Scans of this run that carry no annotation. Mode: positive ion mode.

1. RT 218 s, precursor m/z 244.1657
msms <- data.frame(moz = c(130.0644, 159.0672, 160.0720, 168.0807, 172.0741, 174.0552, 175.0681, 184.0734, 185.0834, 244.1688),
  ab = c(6.5, 81.2, 16.0, 7.1, 21.9, 8.6, 8.1, 23.7, 18.3, 100.0))

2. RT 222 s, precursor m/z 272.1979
msms <- data.frame(moz = c(159.0698, 160.0716, 172.0708, 173.0799, 175.0579, 184.0762, 185.0843, 186.0914, 270.1839, 272.1990),
  ab = c(25.7, 7.6, 13.5, 4.9, 5.4, 17.1, 11.1, 15.1, 26.5, 100.0))

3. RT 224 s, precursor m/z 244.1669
msms <- data.frame(moz = c(159.0680, 160.0728, 162.0549, 172.0771, 175.0628, 184.0758, 185.0797, 186.0836, 242.1522, 244.1694),
  ab = c(64.5, 7.8, 6.6, 16.5, 7.4, 8.9, 4.8, 6.6, 7.5, 100.0))

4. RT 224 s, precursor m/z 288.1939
msms <- data.frame(moz = c(159.0668, 162.0525, 172.0736, 175.0584, 184.0731, 185.0804, 198.0860, 270.1838, 286.1778, 288.1921),
  ab = c(83.3, 31.0, 33.5, 13.2, 25.7, 15.5, 16.3, 55.3, 54.3, 100.0))

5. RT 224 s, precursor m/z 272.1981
msms <- data.frame(moz = c(146.0609, 159.0684, 160.0720, 172.0743, 175.0586, 184.0733, 185.0818, 186.0871, 270.1830, 272.1996),
  ab = c(5.6, 31.0, 6.6, 17.8, 5.3, 16.7, 16.9, 10.7, 24.3, 100.0))

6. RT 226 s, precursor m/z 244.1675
msms <- data.frame(moz = c(146.0647, 159.0671, 160.0689, 172.0754, 173.0800, 175.0634, 184.0729, 198.0862, 242.1526, 244.1680),
  ab = c(5.6, 74.4, 6.8, 11.1, 6.1, 3.9, 6.7, 3.3, 6.8, 100.0))

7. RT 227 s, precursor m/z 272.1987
msms <- data.frame(moz = c(146.0604, 159.0652, 160.0707, 168.0784, 172.0741, 184.0750, 185.0817, 186.0863, 270.1825, 272.1994),
  ab = c(5.3, 38.8, 5.1, 4.4, 23.8, 12.4, 14.0, 6.5, 40.9, 100.0))

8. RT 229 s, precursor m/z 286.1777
msms <- data.frame(moz = c(159.0676, 162.0538, 175.0590, 184.0742, 186.0586, 188.0708, 198.0905, 270.1850, 271.1862, 286.1787),
  ab = c(95.1, 31.1, 24.9, 54.5, 21.7, 19.0, 37.5, 84.2, 20.1, 100.0))

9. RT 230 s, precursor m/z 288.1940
msms <- data.frame(moz = c(159.0677, 160.0704, 175.0618, 184.0746, 186.0845, 198.0895, 270.1857, 271.1883, 286.1822, 288.1941),
  ab = c(69.9, 15.6, 15.3, 23.3, 16.1, 25.9, 100.0, 17.7, 32.3, 69.7))

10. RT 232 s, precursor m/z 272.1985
msms <- data.frame(moz = c(159.0683, 160.0689, 172.0743, 173.0791, 175.0616, 184.0745, 185.0812, 186.0864, 270.1879, 272.2006),
  ab = c(39.3, 4.9, 17.5, 6.5, 6.2, 21.5, 17.3, 4.1, 21.5, 100.0))

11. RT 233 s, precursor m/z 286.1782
msms <- data.frame(moz = c(159.0680, 162.0544, 172.0767, 175.0634, 184.0738, 185.0856, 186.0841, 198.0893, 270.1846, 286.1806),
  ab = c(58.5, 17.5, 23.0, 13.7, 28.3, 18.2, 24.2, 34.9, 23.9, 100.0))

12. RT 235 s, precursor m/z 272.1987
msms <- data.frame(moz = c(159.0683, 160.0710, 168.0791, 172.0750, 173.0779, 184.0762, 185.0793, 186.0886, 270.1849, 272.2008),
  ab = c(49.6, 6.6, 5.1, 20.0, 7.7, 17.6, 12.5, 7.6, 33.0, 100.0))

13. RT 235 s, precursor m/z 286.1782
msms <- data.frame(moz = c(158.0598, 159.0671, 162.0509, 172.0734, 174.0524, 175.0590, 183.0665, 184.0752, 198.0888, 286.1777),
  ab = c(16.1, 45.9, 17.3, 30.3, 17.9, 16.9, 20.0, 26.9, 40.2, 100.0))

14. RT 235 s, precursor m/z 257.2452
msms <- data.frame(moz = c(146.0580, 147.0667, 158.0565, 159.0675, 162.0545, 172.0743, 175.0614, 186.0879, 188.0685, 242.1553),
  ab = c(17.6, 27.6, 10.7, 100.0, 25.1, 37.9, 99.1, 33.3, 25.4, 10.4))

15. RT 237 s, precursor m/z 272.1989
msms <- data.frame(moz = c(159.0676, 160.0715, 172.0747, 173.0797, 184.0751, 185.0812, 186.0877, 198.0915, 270.1848, 272.2011),
  ab = c(31.4, 7.3, 16.0, 3.7, 16.5, 12.3, 4.2, 2.1, 35.7, 100.0))

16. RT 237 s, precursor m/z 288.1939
msms <- data.frame(moz = c(158.0621, 159.0666, 162.0549, 172.0777, 175.0609, 184.0726, 186.0867, 198.0898, 286.1823, 288.1946),
  ab = c(10.6, 51.0, 12.3, 13.5, 17.7, 18.7, 19.4, 24.0, 29.8, 100.0))

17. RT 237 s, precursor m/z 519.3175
msms <- data.frame(moz = c(172.0792, 244.1642, 260.1664, 261.1664, 272.2008, 273.1997, 274.1976, 286.1793, 288.1992),
  ab = c(5.9, 4.3, 100.0, 21.3, 10.9, 4.7, 5.0, 3.0, 3.1))

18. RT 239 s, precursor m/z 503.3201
msms <- data.frame(moz = c(195.1461, 241.2354, 244.1683, 245.1676, 260.1615, 261.1613, 279.0964, 338.6926, 354.0901, 472.2591),
  ab = c(9.5, 9.2, 100.0, 21.4, 42.9, 10.3, 12.8, 9.2, 10.0, 9.7))

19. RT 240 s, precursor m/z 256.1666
msms <- data.frame(moz = c(158.0566, 159.0684, 162.0534, 172.0767, 174.0499, 175.0607, 185.0786, 186.0556, 214.0877, 256.1676),
  ab = c(19.1, 78.0, 30.6, 26.1, 16.2, 100.0, 12.7, 69.7, 17.2, 19.4))

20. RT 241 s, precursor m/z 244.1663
msms <- data.frame(moz = c(158.0543, 159.0697, 160.0720, 172.0735, 175.0617, 186.0524, 188.0701, 201.0669, 242.1521, 244.1671),
  ab = c(5.3, 38.7, 7.1, 17.3, 15.1, 6.7, 7.7, 5.5, 8.1, 100.0))

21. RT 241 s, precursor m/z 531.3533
msms <- data.frame(moz = c(185.0838, 189.0767, 227.9396, 260.1645, 261.1679, 270.1849, 271.1855, 272.1999, 273.2043, 274.1900),
  ab = c(4.8, 3.8, 5.3, 78.2, 11.1, 73.4, 12.2, 100.0, 13.2, 7.0))

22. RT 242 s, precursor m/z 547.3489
msms <- data.frame(moz = c(160.0720, 260.1638, 261.1678, 270.1872, 272.2001, 286.1819, 287.1815, 288.1981, 289.2014, 406.5016),
  ab = c(7.5, 93.9, 15.3, 7.2, 7.8, 83.8, 12.1, 100.0, 15.9, 6.4))

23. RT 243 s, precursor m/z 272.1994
msms <- data.frame(moz = c(159.0679, 160.0689, 172.0754, 173.0821, 175.0631, 184.0765, 185.0820, 186.0877, 270.1855, 272.2018),
  ab = c(53.6, 5.4, 20.3, 8.7, 4.2, 23.9, 15.1, 5.6, 29.9, 100.0))

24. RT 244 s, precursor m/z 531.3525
msms <- data.frame(moz = c(184.0679, 210.0867, 247.1016, 260.1642, 261.1698, 270.1841, 271.1873, 272.2035, 273.2066, 274.1833),
  ab = c(6.8, 6.6, 7.6, 59.9, 19.0, 83.8, 20.1, 100.0, 11.0, 14.2))

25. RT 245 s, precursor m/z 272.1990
msms <- data.frame(moz = c(159.0677, 160.0713, 168.0819, 172.0751, 184.0755, 185.0826, 186.0888, 198.0884, 270.1857, 272.2011),
  ab = c(40.4, 5.7, 3.3, 15.3, 16.3, 9.1, 8.2, 3.5, 27.4, 100.0))

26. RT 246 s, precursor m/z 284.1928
msms <- data.frame(moz = c(146.0549, 159.0670, 162.0563, 172.0757, 176.0667, 183.0719, 184.0746, 186.0581, 188.0717, 198.0902),
  ab = c(18.6, 46.9, 26.8, 19.8, 17.7, 18.6, 46.9, 34.0, 20.5, 100.0))

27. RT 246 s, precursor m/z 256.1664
msms <- data.frame(moz = c(146.0585, 159.0666, 172.0770, 175.0638, 176.0714, 186.0551, 188.0699, 201.0763, 216.9230, 256.1685),
  ab = c(18.5, 70.9, 24.1, 38.8, 26.8, 100.0, 27.3, 20.3, 15.5, 30.3))

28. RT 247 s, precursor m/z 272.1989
msms <- data.frame(moz = c(159.0673, 160.0700, 168.0794, 172.0748, 173.0811, 184.0751, 185.0820, 186.0875, 270.1853, 272.2008),
  ab = c(37.8, 4.8, 4.1, 20.0, 3.9, 18.3, 12.7, 4.6, 29.5, 100.0))

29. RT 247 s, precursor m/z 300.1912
msms <- data.frame(moz = c(159.0680, 160.0688, 172.0746, 173.0852, 184.0707, 186.0911, 199.0925, 200.0718, 241.0966, 298.2164),
  ab = c(56.1, 15.0, 39.0, 16.5, 14.2, 16.5, 13.0, 14.5, 10.7, 100.0))

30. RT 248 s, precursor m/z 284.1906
msms <- data.frame(moz = c(156.0821, 159.0668, 162.0518, 172.0749, 174.0497, 183.0684, 184.0755, 185.0860, 198.0924, 199.0981),
  ab = c(18.2, 69.0, 34.7, 49.0, 39.0, 59.8, 74.5, 23.9, 100.0, 19.6))

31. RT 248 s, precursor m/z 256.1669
msms <- data.frame(moz = c(159.0698, 172.0752, 173.0799, 175.0629, 184.0704, 185.0822, 186.0536, 188.0681, 200.0790, 216.0973),
  ab = c(71.6, 20.2, 21.4, 80.7, 36.0, 30.8, 100.0, 43.5, 19.0, 17.8))

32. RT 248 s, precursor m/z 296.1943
msms <- data.frame(moz = c(77.0419, 149.0201, 159.0676, 170.0535, 172.0763, 173.0809, 196.0820, 210.0867, 211.0857, 212.1056),
  ab = c(16.8, 15.4, 100.0, 17.8, 100.0, 16.8, 13.1, 18.2, 17.8, 15.0))

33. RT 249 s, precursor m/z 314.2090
msms <- data.frame(moz = c(158.0596, 159.0675, 172.0721, 175.0627, 184.0769, 196.0729, 210.0983, 296.1980, 297.2025, 314.2100),
  ab = c(17.4, 44.6, 21.1, 11.1, 19.5, 14.8, 11.1, 100.0, 18.3, 68.2))

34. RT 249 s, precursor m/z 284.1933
msms <- data.frame(moz = c(158.0585, 159.0639, 172.0757, 183.0704, 184.0744, 185.0809, 186.0540, 198.0917, 212.1050, 226.1241),
  ab = c(34.7, 66.0, 49.7, 27.4, 80.0, 30.8, 55.2, 100.0, 42.3, 28.7))

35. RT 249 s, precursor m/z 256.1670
msms <- data.frame(moz = c(146.0613, 159.0667, 173.0778, 175.0610, 186.0553, 188.0739, 189.0764, 201.0820, 202.0766, 256.1682),
  ab = c(8.7, 24.5, 8.0, 65.2, 100.0, 11.3, 10.7, 9.3, 9.0, 17.8))

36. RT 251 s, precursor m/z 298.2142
msms <- data.frame(moz = c(146.0826, 159.0673, 160.0670, 172.0763, 173.0795, 184.0723, 185.0824, 198.0867, 296.1984, 298.2156),
  ab = c(4.5, 41.2, 7.6, 30.6, 8.1, 6.4, 5.5, 6.4, 5.2, 100.0))

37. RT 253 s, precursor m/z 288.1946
msms <- data.frame(moz = c(158.0604, 159.0674, 162.0531, 172.0737, 175.0598, 184.0728, 186.0876, 198.0902, 286.1800, 288.1953),
  ab = c(6.7, 42.1, 7.8, 11.9, 16.2, 14.6, 11.7, 13.5, 21.4, 100.0))

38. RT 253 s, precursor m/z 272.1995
msms <- data.frame(moz = c(159.0672, 160.0703, 172.0745, 173.0807, 175.0613, 184.0745, 185.0818, 186.0891, 270.1855, 272.2009),
  ab = c(44.8, 4.3, 16.2, 4.8, 2.6, 16.0, 13.9, 5.1, 23.7, 100.0))

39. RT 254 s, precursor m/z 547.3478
msms <- data.frame(moz = c(184.0812, 260.1624, 272.2029, 273.2057, 274.1850, 275.1905, 286.1776, 287.1802, 288.1949, 289.2012),
  ab = c(5.2, 33.6, 12.5, 6.6, 6.2, 6.0, 94.3, 17.2, 100.0, 25.8))

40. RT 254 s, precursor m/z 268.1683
msms <- data.frame(moz = c(156.0829, 159.0672, 168.0805, 172.0732, 173.0805, 184.0741, 185.0819, 186.0882, 198.0904),
  ab = c(3.1, 45.8, 19.6, 23.3, 5.9, 100.0, 57.5, 22.2, 12.1))

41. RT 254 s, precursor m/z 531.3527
msms <- data.frame(moz = c(260.1648, 270.1829, 271.1927, 272.1985, 273.1996, 274.1804),
  ab = c(9.2, 45.6, 7.1, 100.0, 12.9, 9.5))

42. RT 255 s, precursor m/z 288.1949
msms <- data.frame(moz = c(159.0670, 162.0547, 172.0751, 175.0626, 184.0734, 186.0862, 188.0701, 198.0894, 286.1805, 288.1951),
  ab = c(46.8, 10.7, 11.1, 17.4, 17.3, 12.8, 8.9, 18.1, 30.4, 100.0))

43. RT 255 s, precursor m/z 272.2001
msms <- data.frame(moz = c(159.0675, 160.0710, 172.0751, 173.0812, 175.0615, 184.0746, 185.0815, 186.0879, 270.1841, 272.2013),
  ab = c(42.4, 4.6, 17.6, 4.2, 4.6, 15.1, 13.6, 6.6, 32.7, 100.0))

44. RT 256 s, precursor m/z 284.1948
msms <- data.frame(moz = c(159.0677, 162.0565, 172.0735, 175.0641, 183.0677, 184.0746, 185.0829, 186.0612, 198.0900, 200.0657),
  ab = c(61.9, 25.4, 27.4, 22.9, 29.7, 95.0, 24.5, 21.3, 100.0, 21.2))

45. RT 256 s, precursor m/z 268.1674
msms <- data.frame(moz = c(159.0661, 160.0755, 168.0790, 172.0740, 173.0835, 184.0747, 185.0817, 186.0904, 198.0871, 268.1640),
  ab = c(46.9, 5.1, 20.0, 28.6, 12.1, 100.0, 85.9, 12.8, 10.3, 4.9))

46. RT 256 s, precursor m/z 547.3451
msms <- data.frame(moz = c(258.1845, 260.1584, 261.1656, 272.2001, 273.2038, 274.1834, 286.1784, 287.1840, 288.1928, 289.1930),
  ab = c(10.0, 9.2, 6.7, 21.5, 15.5, 18.8, 100.0, 21.6, 78.4, 28.6))

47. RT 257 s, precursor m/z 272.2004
msms <- data.frame(moz = c(159.0674, 160.0712, 168.0805, 172.0747, 173.0796, 184.0750, 185.0825, 186.0885, 270.1857, 272.2014),
  ab = c(49.6, 5.9, 4.1, 20.3, 5.8, 21.1, 13.0, 10.1, 35.4, 100.0))

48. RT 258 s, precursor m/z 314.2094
msms <- data.frame(moz = c(159.0677, 160.0740, 162.0560, 172.0758, 173.0839, 174.0522, 175.0620, 184.0744, 188.0687, 314.2093),
  ab = c(50.4, 17.1, 23.1, 36.6, 9.8, 28.0, 14.9, 21.3, 11.3, 100.0))

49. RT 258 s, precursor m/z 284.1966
msms <- data.frame(moz = c(158.0574, 159.0683, 172.0744, 175.0617, 183.0676, 184.0750, 185.0833, 186.0587, 198.0886, 212.1065),
  ab = c(14.1, 52.3, 16.9, 14.4, 22.2, 64.5, 28.6, 18.0, 100.0, 18.1))

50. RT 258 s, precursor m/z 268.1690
msms <- data.frame(moz = c(159.0676, 160.0743, 168.0794, 172.0751, 173.0805, 184.0751, 185.0830, 186.0895, 198.0905, 200.1032),
  ab = c(52.2, 7.1, 23.9, 26.0, 5.6, 96.9, 100.0, 16.1, 11.7, 5.0))

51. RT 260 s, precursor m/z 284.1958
msms <- data.frame(moz = c(158.0607, 159.0674, 162.0529, 172.0746, 174.0541, 183.0671, 184.0756, 185.0836, 186.0605, 198.0907),
  ab = c(37.9, 78.4, 24.4, 31.8, 25.6, 40.9, 89.2, 33.3, 43.3, 100.0))

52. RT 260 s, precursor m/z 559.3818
msms <- data.frame(moz = c(159.0707, 270.1835, 271.1862, 272.2020, 273.2032, 274.1767, 286.1790, 287.1806, 288.1959, 289.1952),
  ab = c(7.2, 100.0, 18.5, 87.2, 29.1, 18.8, 30.9, 23.9, 85.1, 17.3))

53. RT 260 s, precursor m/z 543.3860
msms <- data.frame(moz = c(185.0754, 256.1916, 258.1522, 270.1854, 271.1866, 272.2012, 273.2061, 274.1887, 286.1790, 288.1947),
  ab = c(5.2, 4.0, 4.0, 46.0, 14.2, 100.0, 23.3, 4.6, 14.2, 15.2))

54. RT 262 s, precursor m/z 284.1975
msms <- data.frame(moz = c(158.0593, 159.0679, 172.0749, 175.0617, 183.0693, 184.0745, 186.0580, 198.0906, 212.1069, 284.2014),
  ab = c(39.3, 76.9, 34.0, 26.2, 34.7, 100.0, 33.2, 88.8, 26.2, 37.2))

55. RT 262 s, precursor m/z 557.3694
msms <- data.frame(moz = c(270.1854, 271.1880, 272.2021, 273.2070, 286.1820, 287.1812, 288.1960, 289.1931, 298.2199, 362.3790),
  ab = c(100.0, 29.8, 95.5, 19.4, 62.4, 7.2, 61.9, 4.8, 8.2, 3.8))

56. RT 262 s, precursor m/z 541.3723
msms <- data.frame(moz = c(270.1862, 271.1926, 272.2025, 273.2043, 286.1802),
  ab = c(81.2, 12.6, 100.0, 12.3, 3.8))

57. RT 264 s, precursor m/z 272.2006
msms <- data.frame(moz = c(159.0688, 160.0731, 168.0807, 172.0761, 173.0809, 184.0764, 185.0829, 186.0889, 270.1871, 272.2035),
  ab = c(36.1, 5.5, 3.9, 16.6, 4.0, 20.0, 12.9, 5.4, 24.3, 100.0))

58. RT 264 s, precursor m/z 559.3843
msms <- data.frame(moz = c(270.1852, 271.1917, 272.2009, 273.2026, 286.1839, 287.1828, 288.1977, 289.1977, 298.2142),
  ab = c(53.0, 9.7, 100.0, 25.4, 15.3, 10.8, 72.3, 21.2, 3.4))

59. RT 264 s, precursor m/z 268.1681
msms <- data.frame(moz = c(159.0688, 160.0703, 168.0803, 172.0750, 173.0809, 184.0757, 185.0833, 186.0890, 198.0902, 199.0966),
  ab = c(31.1, 3.4, 16.2, 20.2, 3.5, 100.0, 73.5, 15.6, 8.8, 3.8))

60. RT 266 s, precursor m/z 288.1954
msms <- data.frame(moz = c(158.0599, 159.0684, 162.0550, 172.0751, 175.0627, 184.0759, 186.0880, 198.0910, 286.1816, 288.1972),
  ab = c(9.1, 43.0, 14.0, 11.9, 10.7, 14.1, 13.6, 14.6, 36.3, 100.0))

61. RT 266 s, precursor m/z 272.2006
msms <- data.frame(moz = c(159.0685, 160.0712, 172.0759, 173.0804, 184.0760, 185.0820, 186.0887, 198.0911, 270.1865, 272.2031),
  ab = c(33.7, 5.9, 15.2, 3.7, 13.9, 9.7, 4.0, 2.5, 24.8, 100.0))

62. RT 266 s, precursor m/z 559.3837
msms <- data.frame(moz = c(270.1858, 271.1858, 272.1999, 273.2059, 274.1963, 286.1819, 287.1834, 288.1938, 289.1947, 299.2213),
  ab = c(57.3, 11.7, 100.0, 19.3, 3.6, 63.8, 15.9, 58.5, 15.4, 3.8))

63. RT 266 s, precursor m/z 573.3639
msms <- data.frame(moz = c(286.1800, 287.1845, 288.1949, 289.1971),
  ab = c(100.0, 28.8, 52.3, 9.9))

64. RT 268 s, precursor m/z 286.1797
msms <- data.frame(moz = c(158.0592, 159.0681, 162.0547, 172.0759, 175.0618, 183.0674, 184.0755, 186.0837, 198.0912, 286.1819),
  ab = c(16.2, 95.5, 21.5, 24.9, 26.3, 14.5, 36.1, 22.6, 45.7, 100.0))

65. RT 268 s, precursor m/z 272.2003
msms <- data.frame(moz = c(159.0683, 160.0731, 172.0755, 173.0798, 175.0632, 184.0756, 185.0813, 186.0884, 270.1863, 272.2024),
  ab = c(39.1, 5.3, 18.0, 4.9, 4.5, 16.3, 12.6, 4.9, 27.6, 100.0))

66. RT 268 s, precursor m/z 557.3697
msms <- data.frame(moz = c(162.0542, 270.1848, 271.1862, 272.2008, 273.2057, 284.2052, 286.1810, 287.1822, 288.1947, 289.2030),
  ab = c(3.4, 94.5, 24.0, 100.0, 18.7, 4.6, 80.8, 11.8, 83.1, 10.0))

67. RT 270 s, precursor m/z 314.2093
msms <- data.frame(moz = c(159.0687, 160.0714, 162.0546, 172.0747, 175.0631, 176.0717, 184.0742, 185.0809, 188.0703, 314.2131),
  ab = c(51.2, 9.3, 14.4, 38.7, 28.8, 9.9, 21.2, 10.7, 17.8, 100.0))

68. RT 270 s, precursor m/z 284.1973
msms <- data.frame(moz = c(146.0604, 159.0682, 160.0726, 172.0762, 175.0627, 184.0757, 186.0586, 188.0696, 198.0918, 284.2010),
  ab = c(19.2, 86.6, 21.2, 42.7, 46.1, 29.1, 54.2, 31.8, 37.5, 100.0))

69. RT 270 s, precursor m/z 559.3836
msms <- data.frame(moz = c(159.0741, 184.0712, 270.1868, 271.1894, 272.2006, 273.2043, 284.1943, 286.1841, 288.1952, 289.1992),
  ab = c(4.5, 4.1, 48.5, 17.7, 100.0, 16.9, 4.3, 16.0, 68.8, 12.7))

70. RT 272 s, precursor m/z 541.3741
msms <- data.frame(moz = c(270.1858, 271.1877, 272.2021, 273.2049),
  ab = c(87.6, 18.5, 100.0, 17.3))

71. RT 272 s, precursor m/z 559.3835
msms <- data.frame(moz = c(159.0721, 270.1850, 271.1898, 272.2000, 273.2049, 284.2014, 288.1960, 289.1987),
  ab = c(3.0, 46.9, 15.1, 100.0, 18.2, 3.5, 55.5, 13.8))

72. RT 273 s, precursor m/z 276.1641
msms <- data.frame(moz = c(146.0612, 159.0671, 160.0713, 161.0727, 172.0756, 173.0780, 174.0803, 175.0638, 273.2043, 274.2032),
  ab = c(7.0, 17.4, 31.6, 12.5, 6.2, 20.4, 3.8, 12.5, 100.0, 94.8))

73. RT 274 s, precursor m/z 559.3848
msms <- data.frame(moz = c(270.1854, 271.1905, 272.2003, 273.2032, 288.1949, 289.1983),
  ab = c(20.5, 6.7, 100.0, 19.4, 70.4, 15.8))

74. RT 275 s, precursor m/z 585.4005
msms <- data.frame(moz = c(159.0656, 272.2009, 273.2081, 288.1959, 289.1996, 296.1998, 297.1995, 298.2168, 299.2259, 314.2119),
  ab = c(4.2, 10.6, 5.7, 65.7, 11.0, 9.6, 6.0, 100.0, 16.4, 16.2))

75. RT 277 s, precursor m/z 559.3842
msms <- data.frame(moz = c(95.0119, 154.9049, 225.1287, 270.1850, 271.1913, 272.2000, 273.2037, 288.1951, 289.1966, 359.1331),
  ab = c(3.5, 3.7, 3.7, 12.5, 10.5, 100.0, 19.4, 37.2, 4.1, 5.1))

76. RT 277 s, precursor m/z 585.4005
msms <- data.frame(moz = c(272.2016, 273.1993, 288.1947, 289.1945, 296.2015, 297.2045, 298.2153, 299.2189, 300.2148, 314.2085),
  ab = c(3.5, 4.5, 48.2, 4.2, 7.1, 3.5, 100.0, 11.8, 3.6, 11.2))

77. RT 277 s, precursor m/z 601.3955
msms <- data.frame(moz = c(159.0714, 162.0539, 255.1516, 288.1888, 289.2018, 312.1979, 313.3600, 314.2116, 315.2200, 373.9842),
  ab = c(5.4, 12.2, 5.6, 64.5, 6.1, 11.2, 5.8, 100.0, 14.8, 5.9))

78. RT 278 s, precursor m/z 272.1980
msms <- data.frame(moz = c(159.0672, 160.0698, 172.0745, 175.0619, 184.0743, 185.0812, 186.0556, 188.0684, 270.1846, 272.1989),
  ab = c(27.3, 4.1, 16.5, 6.5, 12.6, 7.9, 7.8, 3.3, 17.3, 100.0))

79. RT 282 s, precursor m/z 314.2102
msms <- data.frame(moz = c(158.0579, 159.0666, 172.0745, 173.0774, 175.0620, 184.0739, 185.0827, 188.0699, 198.0889, 314.2100),
  ab = c(13.3, 46.6, 27.5, 7.8, 15.1, 14.5, 8.3, 11.6, 11.6, 100.0))

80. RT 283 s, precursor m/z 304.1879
msms <- data.frame(moz = c(159.0634, 160.0673, 162.0541, 172.0777, 175.0609, 184.0705, 189.0740, 301.2275, 302.2097, 304.1918),
  ab = c(34.4, 16.3, 19.0, 10.8, 35.5, 9.6, 9.9, 11.5, 100.0, 22.5))

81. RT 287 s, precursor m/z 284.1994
msms <- data.frame(moz = c(146.0584, 159.0667, 172.0723, 175.0628, 184.0739, 185.0834, 186.0553, 188.0677, 202.0850, 284.2012),
  ab = c(10.0, 17.5, 9.4, 30.7, 13.3, 11.0, 100.0, 12.7, 8.2, 38.2))

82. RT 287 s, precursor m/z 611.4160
msms <- data.frame(moz = c(172.0810, 173.0838, 296.2000, 297.1988, 298.2161, 299.2186, 300.2223, 314.2100, 315.2155, 316.2321),
  ab = c(7.6, 4.6, 7.1, 4.9, 100.0, 34.3, 17.0, 97.7, 25.8, 5.9))

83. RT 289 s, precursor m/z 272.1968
msms <- data.frame(moz = c(159.0677, 168.0726, 172.0763, 174.0522, 175.0629, 184.0741, 185.0751, 186.0619, 270.1863, 272.1984),
  ab = c(50.3, 10.1, 12.3, 7.6, 16.4, 22.9, 5.5, 12.7, 32.6, 100.0))

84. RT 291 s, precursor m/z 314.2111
msms <- data.frame(moz = c(158.0584, 159.0683, 162.0551, 172.0745, 175.0621, 184.0728, 188.0700, 198.0909, 312.2249, 314.2116),
  ab = c(9.6, 42.2, 12.3, 21.8, 25.2, 14.1, 19.1, 10.7, 9.3, 100.0))

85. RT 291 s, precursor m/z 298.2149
msms <- data.frame(moz = c(159.0668, 172.0756, 173.0786, 184.0742, 185.0795, 186.0882, 198.0903, 210.0906, 296.2012, 298.2175),
  ab = c(23.3, 16.7, 4.8, 16.4, 6.4, 4.8, 5.0, 3.7, 11.1, 100.0))

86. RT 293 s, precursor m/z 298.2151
msms <- data.frame(moz = c(158.0543, 159.0666, 172.0748, 173.0786, 184.0753, 185.0812, 186.0899, 198.0878, 296.2014, 298.2154),
  ab = c(3.7, 32.2, 17.5, 7.3, 17.7, 15.1, 5.5, 6.9, 4.8, 100.0))

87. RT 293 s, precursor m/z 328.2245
msms <- data.frame(moz = c(158.0583, 159.0658, 160.0660, 162.0530, 172.0744, 175.0635, 176.0651, 326.2463, 326.3624, 328.2278),
  ab = c(19.6, 41.1, 16.3, 37.8, 23.0, 20.8, 16.3, 35.6, 19.0, 100.0))

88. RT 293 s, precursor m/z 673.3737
msms <- data.frame(moz = c(169.0407, 272.7011, 315.1032, 334.9951, 376.2431, 381.2604, 503.2418, 527.3076, 651.2828, 673.3770),
  ab = c(13.8, 12.5, 47.5, 11.8, 11.1, 64.6, 28.0, 16.8, 14.1, 100.0))

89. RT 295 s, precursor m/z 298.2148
msms <- data.frame(moz = c(159.0676, 160.0720, 168.0806, 172.0754, 173.0812, 184.0748, 185.0837, 186.0871, 296.2060, 298.2168),
  ab = c(31.8, 2.5, 4.2, 14.7, 4.1, 26.9, 16.1, 6.0, 4.5, 100.0))

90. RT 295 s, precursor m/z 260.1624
msms <- data.frame(moz = c(130.0647, 147.0659, 162.9480, 175.0629, 176.0675, 186.0539, 188.0672, 255.1216, 258.1377, 260.1644),
  ab = c(3.5, 7.2, 3.2, 29.1, 5.8, 9.1, 23.5, 3.1, 6.4, 100.0))

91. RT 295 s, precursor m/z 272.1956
msms <- data.frame(moz = c(159.0665, 160.0746, 172.0765, 175.0654, 184.0749, 185.0799, 186.0757, 188.0672, 200.1013, 270.1815),
  ab = c(100.0, 27.3, 80.9, 83.0, 27.3, 49.2, 19.7, 19.1, 19.1, 92.9))

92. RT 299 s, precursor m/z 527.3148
msms <- data.frame(moz = c(187.0636, 211.1284, 270.1811, 316.2048, 357.1909, 358.2065, 368.0177, 381.2643, 382.2556, 527.3211),
  ab = c(12.4, 100.0, 20.7, 20.4, 77.3, 19.3, 11.5, 99.1, 27.6, 85.9))

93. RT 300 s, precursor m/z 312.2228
msms <- data.frame(moz = c(146.0588, 159.0665, 172.0754, 174.0570, 175.0633, 176.0724, 184.0749, 186.0842, 188.0701, 198.0903),
  ab = c(45.4, 73.2, 35.3, 26.6, 100.0, 23.6, 56.5, 38.1, 44.4, 59.9))

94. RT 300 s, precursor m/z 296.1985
msms <- data.frame(moz = c(159.0677, 160.0734, 168.0821, 172.0748, 184.0744, 185.0844, 186.0897, 198.0900, 199.0978, 296.2010),
  ab = c(66.7, 6.6, 17.8, 42.1, 100.0, 67.2, 41.7, 12.9, 9.3, 8.3))

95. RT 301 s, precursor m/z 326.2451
msms <- data.frame(moz = c(159.0665, 172.0750, 173.0762, 174.0826, 184.0746, 186.0825, 198.0933, 199.0967, 324.2323, 326.2472),
  ab = c(28.0, 28.9, 10.4, 9.4, 14.9, 14.6, 6.8, 7.3, 31.7, 100.0))

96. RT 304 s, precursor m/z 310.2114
msms <- data.frame(moz = c(159.0681, 160.0771, 172.0757, 175.0609, 184.0766, 186.0897, 197.0806, 200.1103, 209.0873, 210.0908),
  ab = c(100.0, 23.7, 34.7, 26.6, 18.5, 17.8, 12.2, 10.9, 11.8, 12.6))

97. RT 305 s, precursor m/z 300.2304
msms <- data.frame(moz = c(159.0683, 168.0807, 172.0745, 173.0804, 184.0742, 185.0820, 186.0878, 198.0906, 298.2160, 300.2329),
  ab = c(22.8, 4.0, 17.6, 3.0, 19.1, 11.7, 5.6, 2.3, 60.5, 100.0))

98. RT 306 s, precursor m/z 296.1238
msms <- data.frame(moz = c(159.0677, 168.0815, 172.0750, 184.0757, 185.0831, 186.0912, 198.0912),
  ab = c(31.5, 11.1, 21.5, 100.0, 60.7, 12.5, 14.6))

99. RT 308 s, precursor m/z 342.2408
msms <- data.frame(moz = c(158.0568, 159.0672, 172.0750, 175.0647, 184.0732, 198.0927, 200.1071, 324.2295, 340.2296, 342.2453),
  ab = c(5.3, 14.9, 12.4, 9.2, 5.8, 9.0, 9.0, 15.4, 9.7, 100.0))

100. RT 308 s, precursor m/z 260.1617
msms <- data.frame(moz = c(146.0602, 147.0638, 159.0760, 175.0623, 176.0608, 186.0644, 188.0762, 189.0794, 252.9577, 260.1635),
  ab = c(4.9, 9.1, 5.0, 31.5, 6.3, 3.9, 5.1, 6.2, 4.5, 100.0))

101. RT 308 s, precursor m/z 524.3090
msms <- data.frame(moz = c(118.9930, 135.1174, 154.1446, 209.0748, 211.1287, 245.1021, 281.1236, 357.1919, 381.2569, 415.2365),
  ab = c(14.4, 15.7, 15.7, 16.2, 38.4, 27.3, 14.4, 70.8, 100.0, 19.4))

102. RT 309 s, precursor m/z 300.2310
msms <- data.frame(moz = c(159.0675, 160.0710, 168.0794, 172.0759, 173.0819, 184.0749, 185.0833, 186.0873, 298.2160, 300.2328),
  ab = c(22.3, 2.5, 2.0, 11.1, 2.7, 8.1, 5.8, 1.8, 23.2, 100.0))

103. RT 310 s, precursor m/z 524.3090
msms <- data.frame(moz = c(153.1332, 166.0791, 187.0617, 211.1286, 245.0358, 263.0451, 317.1229, 331.1339, 357.1903, 381.2604),
  ab = c(17.7, 11.8, 12.4, 71.3, 12.6, 14.9, 14.3, 23.0, 100.0, 96.3))

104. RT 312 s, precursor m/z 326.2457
msms <- data.frame(moz = c(159.0660, 160.0739, 172.0756, 173.0773, 184.0756, 185.0808, 198.0883, 199.0959, 324.2333, 326.2465),
  ab = c(21.9, 3.2, 25.6, 5.2, 10.6, 4.3, 6.2, 4.6, 30.4, 100.0))

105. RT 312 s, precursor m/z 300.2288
msms <- data.frame(moz = c(159.0679, 160.0722, 168.0806, 172.0744, 173.0768, 184.0719, 185.0800, 202.0582, 298.2152, 300.2303),
  ab = c(41.9, 5.4, 6.7, 16.1, 5.8, 26.5, 12.0, 4.5, 59.4, 100.0))

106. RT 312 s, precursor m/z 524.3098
msms <- data.frame(moz = c(71.0486, 169.0406, 171.1354, 209.0897, 211.1314, 249.0990, 263.0454, 317.1106, 357.1825, 381.2617),
  ab = c(13.8, 15.3, 17.3, 11.8, 100.0, 17.9, 27.1, 16.1, 59.4, 67.7))

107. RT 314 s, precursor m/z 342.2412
msms <- data.frame(moz = c(159.0646, 160.0711, 172.0726, 173.0832, 175.0602, 198.0892, 244.1348, 324.2325, 340.2222, 342.2419),
  ab = c(18.2, 14.2, 7.1, 7.8, 11.4, 8.0, 10.2, 13.8, 15.4, 100.0))

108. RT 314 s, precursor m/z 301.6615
msms <- data.frame(moz = c(160.0657, 173.0808, 175.0618, 176.0677, 198.0952, 212.2353, 222.0405, 245.1013, 298.2142, 299.2188),
  ab = c(23.3, 31.9, 100.0, 24.5, 20.9, 27.0, 23.3, 35.6, 30.1, 58.3))

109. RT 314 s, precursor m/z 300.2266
msms <- data.frame(moz = c(159.0686, 160.0760, 172.0761, 174.0495, 175.0573, 184.0725, 185.0801, 186.0829, 298.2167, 300.2303),
  ab = c(29.3, 15.0, 41.8, 9.4, 10.0, 11.1, 16.2, 7.0, 83.8, 100.0))

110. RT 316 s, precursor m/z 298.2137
msms <- data.frame(moz = c(82.0551, 146.0507, 159.0671, 172.0752, 173.0774, 174.0499, 175.0631, 184.0737, 185.0884, 298.2179),
  ab = c(16.4, 14.1, 45.7, 29.4, 30.9, 11.9, 17.1, 20.8, 11.9, 100.0))

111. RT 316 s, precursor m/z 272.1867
msms <- data.frame(moz = c(147.0716, 159.0636, 172.0755, 174.0920, 175.0591, 176.0740, 184.0755, 185.0840, 186.0860, 270.1883),
  ab = c(24.3, 56.5, 60.4, 37.8, 100.0, 22.0, 68.9, 45.2, 21.5, 50.8))

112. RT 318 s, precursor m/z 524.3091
msms <- data.frame(moz = c(153.1266, 185.0144, 187.0596, 203.0250, 211.1289, 227.1014, 263.0387, 287.1204, 357.1871, 381.2605),
  ab = c(21.0, 18.0, 14.1, 15.7, 64.9, 13.5, 16.0, 13.6, 66.2, 100.0))

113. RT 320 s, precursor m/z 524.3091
msms <- data.frame(moz = c(153.1241, 169.0522, 171.1397, 211.1296, 245.1115, 263.0374, 305.1237, 357.1879, 381.2640, 522.5959),
  ab = c(13.2, 12.4, 18.5, 56.4, 14.1, 15.7, 13.2, 68.0, 100.0, 12.4))

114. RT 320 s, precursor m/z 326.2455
msms <- data.frame(moz = c(159.0671, 172.0706, 175.0602, 184.0722, 198.0942, 199.0966, 200.0649, 215.0771, 324.2310, 326.2477),
  ab = c(21.4, 37.0, 5.9, 16.0, 10.9, 8.5, 5.0, 4.4, 29.0, 100.0))

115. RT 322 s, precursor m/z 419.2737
msms <- data.frame(moz = c(286.1691, 289.0096, 289.1494, 297.2777, 305.0159, 306.2863, 307.0264, 332.9926, 391.2020, 419.2761),
  ab = c(7.5, 30.7, 7.5, 8.8, 10.2, 8.3, 28.6, 7.8, 10.2, 100.0))

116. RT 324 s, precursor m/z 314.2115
msms <- data.frame(moz = c(146.0626, 159.0658, 170.0971, 172.0762, 175.0629, 176.0619, 184.0739, 186.0592, 188.0691, 312.2276),
  ab = c(19.2, 25.7, 23.2, 17.9, 100.0, 17.0, 20.1, 26.4, 32.2, 56.0))

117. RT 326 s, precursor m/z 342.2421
msms <- data.frame(moz = c(158.0543, 159.0992, 172.0775, 184.0706, 189.0679, 198.0914, 240.2198, 294.1815, 340.2610, 342.2442),
  ab = c(9.4, 13.1, 28.7, 13.1, 8.8, 9.1, 9.1, 10.5, 20.2, 100.0))

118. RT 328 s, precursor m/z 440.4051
msms <- data.frame(moz = c(102.0964, 109.0984, 159.0290, 260.2479, 283.2654, 284.2599, 300.2882, 340.3215, 341.3283, 422.4112),
  ab = c(17.2, 9.9, 11.6, 11.9, 68.3, 14.8, 18.9, 100.0, 16.9, 15.4))

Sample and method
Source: Pseudomonas aeruginosa
Instrument: microTOF LC
Sample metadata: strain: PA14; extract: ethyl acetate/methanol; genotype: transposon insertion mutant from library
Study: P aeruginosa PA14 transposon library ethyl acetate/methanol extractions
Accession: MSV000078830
